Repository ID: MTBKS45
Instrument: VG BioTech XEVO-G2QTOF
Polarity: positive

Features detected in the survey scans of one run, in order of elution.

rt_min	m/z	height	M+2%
5.14	171.148	3.1e2	-
5.14	171.993	3.0e2	-
5.14	207.068	4.1e2	-
5.15	619.279	4.1e2	-
5.15	171.152	3.8e2	-
5.15	369.119	4.0e2	-
5.15	156.967	2.9e2	-
5.16	169.979	3.7e2	-
5.16	575.178	3.0e2	-
5.16	355.116	3.1e2	-
5.16	325.104	6.3e2	-
5.16	171.993	4.1e2	-
5.17	171.152	3.8e2	-
5.17	171.148	4.0e2	-
5.18	176.971	2.9e2	-
5.19	207.066	4.7e2	-
5.19	369.118	4.6e2	-
5.20	205.122	3.8e2	-
5.20	184.985	2.8e2	-
5.20	279.096	3.0e2	-
5.21	137.987	3.0e2	-
5.21	182.987	4.8e2	-
5.21	141.957	3.5e2	-
5.22	191.142	4.2e2	-
5.23	182.983	3.1e2	-
5.23	175.118	3.0e2	-
5.23	110.520	3.6e2	-
5.23	128.952	3.5e2	-
5.23	191.146	2.9e2	-
5.24	199.992	2.9e2	-
5.25	575.176	2.8e2	-
5.25	159.966	3.1e2	-
5.26	342.262	3.1e2	-
5.26	158.003	4.5e2	-
5.26	154.991	3.3e2	-
5.26	171.149	2.8e2	-
5.26	323.258	2.7e2	-
5.26	141.957	5.1e2	12
5.27	336.107	2.8e2	-
5.27	182.989	3.0e2	-
5.27	169.977	2.9e2	-
5.28	336.111	4.7e2	-
5.28	543.207	5.2e2	-
5.28	323.261	3.2e2	-
5.28	128.954	3.0e2	-
5.28	112.020	3.6e2	-
5.28	141.961	4.4e2	-
5.28	336.105	3.3e2	-
5.29	128.950	3.7e2	-
5.29	503.315	2.8e2	-
5.30	575.191	4.1e2	-
5.30	237.122	4.5e2	-
5.31	451.080	3.7e2	-
5.32	138.127	4.0e2	-
5.32	113.963	3.2e2	-
5.32	141.958	3.6e2	-
5.32	252.113	2.8e2	-
5.32	182.986	5.6e2	-
5.32	137.987	2.8e2	-
5.32	156.964	2.9e2	-
5.33	171.151	3.0e2	-
5.33	575.189	3.1e2	-
5.34	191.144	3.3e2	-
5.34	171.994	3.6e2	-
5.35	128.952	2.8e2	-
5.35	199.987	4.4e2	-
5.36	543.209	3.4e2	-
5.36	158.003	4.3e2	-
5.36	113.965	3.1e2	-
5.36	575.174	5.4e2	-
5.36	141.959	4.3e2	-
5.37	137.987	3.3e2	-
5.38	128.950	4.4e2	-
5.38	176.968	2.7e2	-
5.38	154.992	2.7e2	-
5.39	169.977	3.9e2	-
5.39	207.069	3.7e2	-
5.39	323.259	3.1e2	-
5.40	182.987	3.5e2	-
5.40	182.984	5.0e2	-
5.40	113.963	3.4e2	-
5.40	503.321	3.2e2	-
5.41	112.019	5.8e2	-
5.41	130.009	3.2e2	-
5.42	182.987	4.6e2	-
5.43	209.153	4.4e2	-
5.43	335.062	3.7e2	-
5.43	154.990	3.3e2	-
5.43	141.963	3.0e2	-
5.44	159.967	3.1e2	-
5.44	503.318	2.9e2	-
5.44	207.103	3.6e2	-
5.45	154.992	4.0e2	-
5.45	544.205	3.8e2	-
5.45	209.160	3.5e2	-
5.45	179.107	6.4e2	-
5.45	163.112	4.4e2	-
5.45	366.040	3.5e2	-
5.46	335.062	3.6e2	-
5.46	158.006	3.1e2	-
5.47	128.950	3.6e2	-
5.47	199.990	2.7e2	-
5.48	133.102	4.9e2	-
5.48	192.147	3.7e2	-
5.48	560.231	3.1e2	-
5.48	137.096	3.0e2	-
5.48	207.101	3.0e2	-
5.48	421.185	5.9e2	-
5.48	182.987	4.2e2	-
5.48	596.120	5.0e2	-
5.48	141.958	4.2e2	-
5.48	581.171	6.3e2	-
5.48	597.126	3.3e2	-
5.48	209.156	2.9e2	-
5.48	113.963	3.0e2	-
5.49	526.200	6.6e2	-
5.49	128.953	3.7e2	-
5.49	158.004	3.6e2	-
5.49	596.116	4.1e2	-
5.49	156.966	3.0e2	-
5.49	184.986	3.7e2	-
5.50	507.187	3.3e2	-
5.50	597.124	4.3e2	-
5.51	171.991	2.8e2	-
5.51	154.995	2.8e2	-
5.52	191.147	5.1e2	-
5.52	141.958	4.5e2	-
5.52	111.521	3.1e2	-
5.53	191.145	4.8e2	-
5.53	158.004	4.2e2	-
5.53	169.978	3.1e2	-
5.54	199.991	3.2e2	-
5.54	110.520	2.8e2	-
5.54	182.983	3.4e2	-
5.55	199.987	3.3e2	-
5.56	559.200	6.0e2	-
5.56	128.951	4.2e2	-
5.56	159.964	2.9e2	-
5.56	559.214	3.7e2	-
5.56	171.994	3.9e2	-
5.56	171.151	2.6e2	-
5.57	207.138	3.0e2	-
5.57	182.986	3.7e2	-
5.58	156.966	3.7e2	-
5.58	199.987	3.9e2	-
5.59	182.990	3.1e2	-
5.59	113.964	3.6e2	-
5.59	128.951	3.7e2	-
5.60	171.153	2.7e2	-
5.61	182.985	3.8e2	-
5.61	154.991	4.2e2	-
5.61	130.008	3.7e2	-
5.62	184.986	3.6e2	-
5.62	199.985	3.9e2	-
5.62	171.995	2.8e2	-
5.63	158.003	4.2e2	-
5.63	199.989	3.4e2	-
5.63	176.972	3.1e2	-
5.63	128.952	4.2e2	-
5.64	169.978	3.0e2	-
5.67	146.065	3.1e2	-
5.67	191.145	4.7e2	-
5.67	184.988	3.2e2	-
5.68	663.277	3.1e2	-
5.68	169.979	3.7e2	-
5.68	130.008	2.7e2	-
5.69	182.988	5.0e2	-
5.69	113.964	3.0e2	-
5.69	141.957	3.9e2	-
5.70	159.963	3.0e2	-
5.71	141.960	4.0e2	-
5.71	199.989	4.0e2	-
5.72	169.976	3.6e2	-
5.72	182.987	5.4e2	-
5.75	171.992	5.1e2	-
5.75	279.092	2.9e2	-
5.76	113.964	3.1e2	-
5.76	137.988	3.3e2	-
5.76	111.522	3.2e2	-
5.77	199.987	4.2e2	-
5.77	182.982	3.6e2	-
5.78	159.963	2.7e2	-
5.80	128.951	4.7e2	-
5.80	199.989	3.2e2	-
5.81	158.002	4.9e2	-
5.81	184.987	3.5e2	-
5.81	171.992	2.9e2	-
5.81	111.522	3.1e2	-
5.82	141.959	5.5e2	-
5.82	314.213	3.1e2	-
5.83	169.979	4.0e2	-
5.83	130.007	2.8e2	-
5.83	137.988	3.0e2	-
5.83	159.965	3.5e2	-
5.84	199.990	4.1e2	-
5.84	171.993	2.7e2	-
5.85	156.963	3.0e2	-
5.85	199.988	4.3e2	-
5.86	159.966	2.8e2	-
5.86	171.150	2.8e2	-
